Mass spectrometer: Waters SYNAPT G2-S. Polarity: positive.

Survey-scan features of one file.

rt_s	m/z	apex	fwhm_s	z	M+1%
47	455.334	3.2e3	15	-	-
47	382.113	2.7e3	60	-	-
47	246.119	2.6e3	15	-	-
47	501.340	2.2e3	47	-	-
49	327.229	1.7e3	45	-	-
49	341.266	1.5e3	64	-	-
49	365.161	1.4e3	23	-	-
49	173.080	1.1e3	19	-	-
49	177.128	1.1e3	14	-	-
51	214.089	2.7e3	360	-	-
51	390.297	2.3e3	16	-	-
51	421.340	1.7e3	21	-	-
51	828.517	1.5e3	17	-	-
51	714.473	1.4e3	16	-	-
51	106.065	1.4e3	38	-	-
53	252.144	2.4e3	162	-	-
53	804.490	2.2e3	126	-	-
53	132.102	1.7e3	123	-	-
53	200.074	1.7e3	47	-	-
53	785.488	1.6e3	32	-	-
55	182.063	2.7e3	175	-	-
55	719.445	2.5e3	47	-	-
55	736.487	1.4e3	13	-	-
55	618.389	1.3e3	17	-	-
55	660.938	1.3e3	13	-	-
55	161.096	1.2e3	17	-	-
57	431.392	2.1e3	28	-	-
57	848.520	1.8e3	10	-	-
57	478.321	1.4e3	23	-	-
57	471.332	1.4e3	23	-	-
57	283.175	1.4e3	55	-	-
57	858.099	1.4e3	17	-	-
57	920.555	1.3e3	15	-	-
59	374.326	2.3e3	49	-	-
59	371.163	2.2e3	23	-	-
59	178.123	1.8e3	157	-	-
59	390.313	1.8e3	34	-	-
61	690.494	2.9e3	43	-	-
61	392.314	2.2e3	34	-	-
61	467.246	2.2e3	36	-	-
